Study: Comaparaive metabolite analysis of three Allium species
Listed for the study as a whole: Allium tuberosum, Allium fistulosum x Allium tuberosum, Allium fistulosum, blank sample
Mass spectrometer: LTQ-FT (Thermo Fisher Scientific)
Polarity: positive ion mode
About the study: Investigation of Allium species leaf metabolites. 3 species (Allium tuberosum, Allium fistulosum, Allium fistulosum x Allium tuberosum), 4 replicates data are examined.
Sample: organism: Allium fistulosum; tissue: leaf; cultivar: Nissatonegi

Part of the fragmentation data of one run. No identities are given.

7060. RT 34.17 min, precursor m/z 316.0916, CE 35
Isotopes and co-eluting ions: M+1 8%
250.101/4,262.229/4,280.261/78,297.269/4,298.254/100

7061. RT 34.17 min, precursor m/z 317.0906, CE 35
226.882/6,280.242/68,281.266/15,298.244/100,299.352/18

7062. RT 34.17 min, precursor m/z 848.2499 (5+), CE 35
758.543/11,808.200/56,907.271/10,957.695/6,1005.411/11,1009.981/100

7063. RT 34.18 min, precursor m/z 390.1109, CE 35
114.939/4,148.988/8,164.794/7,298.018/5,308.057/100,317.194/6,318.978/12,321.949/10,335.097/7,339.680/6,341.237/4,342.984/10,343.968/20,346.153/9,354.337/7,357.427/8,358.904/10,360.662/12,362.186/15,362.872/10,367.987/20,368.699/22,371.340/16,372.345/50,374.244/15,374.914/5,376.224/8,381.010/20,382.029/19,383.401/8,387.980/4

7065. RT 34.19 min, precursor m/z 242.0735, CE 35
102.122/10,130.120/20,135.061/7,140.085/7,165.955/9,167.923/18,182.044/6,194.012/8,196.013/6,196.906/9,198.013/7,200.938/32,205.938/5,207.909/5,208.972/4,214.142/9,224.021/100,233.066/34

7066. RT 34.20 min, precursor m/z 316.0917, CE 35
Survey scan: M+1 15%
242.264/5,251.250/7,261.090/10,262.260/8,273.186/5,274.293/6,275.037/5,280.338/92,297.265/15,298.372/100

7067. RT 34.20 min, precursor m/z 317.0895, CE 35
226.755/4,262.239/6,280.282/67,281.314/16,298.211/100,299.211/22

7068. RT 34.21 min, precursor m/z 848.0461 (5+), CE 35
758.306/11,804.495/5,808.191/49,907.418/13,1005.264/8,1009.906/100,1010.876/4,1014.652/4

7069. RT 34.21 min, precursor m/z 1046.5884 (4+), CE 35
465.802/36,467.522/21,621.438/21,637.289/61,686.170/60,798.072/24,815.086/20,869.322/46,872.421/60,888.706/41,907.139/28,931.592/37,954.205/27,957.546/43,990.391/23,991.523/83,992.490/91,996.937/52,999.821/40,1015.137/37,1020.464/71,1063.450/48,1158.410/24,1221.371/61,1223.907/25,1247.649/100,1257.679/26,1267.087/57,1277.106/65,1312.829/75,1328.980/77,1340.863/30,1469.455/54,1557.753/42,1590.526/40,1947.068/27

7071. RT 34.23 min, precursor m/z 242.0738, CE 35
102.049/11,128.104/7,130.144/39,137.042/5,140.110/5,144.046/13,154.025/23,157.198/12,159.002/6,163.131/10,166.043/8,167.199/6,168.064/18,172.223/17,176.126/10,181.993/4,189.827/6,193.876/26,197.971/18,198.930/15,200.776/46,204.154/47,205.898/7,209.104/43,212.135/12,213.065/24,214.184/63,215.006/9,224.166/100,225.188/10,229.078/17,234.076/13

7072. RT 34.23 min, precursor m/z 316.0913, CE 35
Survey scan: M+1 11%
147.100/5,176.212/4,218.072/13,233.105/6,237.145/4,238.201/5,241.052/4,250.114/5,256.293/9,259.114/15,259.861/6,261.014/43,262.038/9,263.245/10,270.280/8,271.148/17,271.908/11,272.979/44,274.262/16,274.966/26,280.339/100,281.279/5,283.222/8,286.321/5,288.346/23,292.089/8,293.260/12,297.159/66,313.315/6

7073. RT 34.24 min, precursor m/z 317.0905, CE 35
262.325/6,280.260/64,281.243/6,298.218/100,299.214/10

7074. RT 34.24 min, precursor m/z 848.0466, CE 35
730.823/4,736.852/5,758.497/15,759.633/5,808.207/100,809.123/4,815.413/6,832.102/4

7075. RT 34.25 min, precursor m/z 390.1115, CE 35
122.967/10,135.091/9,237.080/12,249.050/15,263.260/26,274.320/13,278.865/15,284.236/9,303.268/10,308.087/99,310.037/13,312.965/8,318.149/15,319.209/11,321.998/45,325.996/18,326.970/11,332.205/12,335.050/21,337.036/14,343.162/19,343.919/20,347.161/19,348.010/9,349.268/34,349.960/20,354.270/18,357.416/7,359.769/22,367.293/8,370.184/14,372.291/100,373.264/12,374.845/14,376.040/8,381.237/11

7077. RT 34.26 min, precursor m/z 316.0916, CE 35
137.065/6,155.131/10,186.230/7,203.186/5,249.140/4,250.119/5,254.075/16,257.890/10,259.116/5,261.065/14,262.176/10,263.115/9,270.198/13,273.054/28,274.725/29,280.305/100,282.850/5,292.715/8,300.945/5,306.325/7,307.255/5,308.029/8

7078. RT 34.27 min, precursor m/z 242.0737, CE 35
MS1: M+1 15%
123.974/11,147.135/6,165.987/8,167.999/8,170.929/10,178.184/4,181.036/9,190.054/9,194.004/14,199.244/5,201.062/15,205.261/12,213.255/9,214.075/37,218.778/7,221.102/15,223.278/26,224.033/100,225.154/15,227.027/4

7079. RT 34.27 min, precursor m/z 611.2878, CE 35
195.162/14,196.195/7,236.183/6,237.178/4,365.220/7,366.267/11,368.286/5,369.188/11,397.244/40,398.231/96,399.273/20,436.209/7,437.244/13,448.172/46,449.232/100,450.245/22,578.328/28,579.302/10,593.122/9

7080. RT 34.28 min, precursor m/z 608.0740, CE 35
349.883/6,353.000/9,363.299/6,367.771/7,395.246/100,396.274/23,426.980/14,441.906/56,561.059/10,575.964/10,577.153/5,590.003/78,592.077/18

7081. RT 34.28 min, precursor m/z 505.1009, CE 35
283.030/5,473.011/100,487.063/33,488.995/60

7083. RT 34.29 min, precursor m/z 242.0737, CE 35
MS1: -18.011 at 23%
88.022/21,100.115/13,106.135/5,116.103/7,122.059/6,156.106/13,158.059/16,165.826/9,170.048/24,176.128/5,178.113/18,182.003/8,197.231/8,197.964/10,200.900/84,201.972/7,204.091/20,207.923/6,208.997/44,211.999/8,212.998/8,214.251/7,216.035/4,220.219/12,221.966/7,224.131/100,233.976/11

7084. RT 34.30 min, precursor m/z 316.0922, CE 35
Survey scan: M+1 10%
144.169/4,177.031/7,188.799/19,198.047/4,203.856/5,214.196/5,215.055/4,218.108/6,234.175/5,237.034/12,245.225/7,251.997/7,255.250/10,259.985/9,260.883/45,265.307/8,270.210/15,273.248/42,274.277/9,275.141/20,278.995/8,280.301/51,284.156/9,285.220/9,287.978/21,288.749/6,297.347/60,298.273/100,300.244/7,307.178/7,307.964/7,312.187/10,313.667/22

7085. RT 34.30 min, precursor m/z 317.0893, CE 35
260.993/5,262.985/5,280.344/67,281.307/6,298.296/100,299.296/12

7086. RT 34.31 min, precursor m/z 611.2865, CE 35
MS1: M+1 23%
195.069/13,196.069/7,236.171/7,365.338/7,366.235/10,367.343/5,368.211/5,369.186/9,397.262/44,398.268/100,399.231/19,436.271/7,437.211/15,448.232/43,449.228/100,450.260/17,578.294/29,579.254/10,592.519/6,593.329/6

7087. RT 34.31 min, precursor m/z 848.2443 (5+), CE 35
758.272/8,759.057/7,804.483/6,808.188/66,815.164/6,907.353/8,957.717/5,1005.059/5,1005.740/8,1009.264/5,1010.041/100,1014.121/7

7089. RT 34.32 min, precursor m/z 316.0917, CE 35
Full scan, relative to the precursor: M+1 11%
133.080/10,150.864/8,161.081/6,170.105/5,185.091/12,203.108/4,208.245/10,213.193/5,221.945/12,233.739/7,244.198/7,250.020/5,254.191/9,259.167/5,261.086/51,262.286/20,270.306/11,273.159/31,274.259/6,275.026/12,280.253/100,283.337/4,288.167/9,291.267/6,299.824/39,301.091/7

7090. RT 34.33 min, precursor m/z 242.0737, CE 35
120.044/5,131.088/5,137.152/6,146.046/10,152.128/12,157.005/34,163.956/6,166.836/14,168.110/44,168.996/11,171.084/33,171.986/9,178.092/98,186.138/25,190.173/40,193.806/19,198.818/44,200.886/100,202.010/18,203.942/71,205.882/33,208.887/61,211.087/13,213.027/26,214.058/10,219.202/4,220.129/7,224.150/51,230.169/31,231.014/25

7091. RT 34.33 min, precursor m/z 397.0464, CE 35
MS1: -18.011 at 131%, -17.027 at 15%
131.026/8,145.157/9,177.109/6,195.092/23,204.190/6,236.141/48,267.221/7,279.128/7,285.014/42,295.100/12,296.353/6,302.063/6,307.024/23,313.039/25,323.290/16,325.089/19,336.414/7,337.141/9,339.132/15,340.242/7,351.331/14,353.183/20,355.159/7,364.695/9,365.386/85,368.900/47,370.048/17,370.861/7,375.911/7,377.349/8,378.340/23,379.283/30,380.098/8,381.024/100,381.963/98,382.963/29

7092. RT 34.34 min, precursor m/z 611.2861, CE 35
195.097/14,196.170/7,236.243/6,365.228/5,366.287/11,368.228/6,369.236/9,397.244/41,398.286/85,399.275/18,436.151/6,437.128/12,448.249/38,449.263/100,450.259/19,577.647/4,578.274/25,579.220/7,593.185/7

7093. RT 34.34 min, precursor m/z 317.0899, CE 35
280.313/61,298.263/100,299.334/10

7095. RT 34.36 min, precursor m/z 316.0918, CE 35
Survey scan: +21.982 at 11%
280.211/65,298.218/100
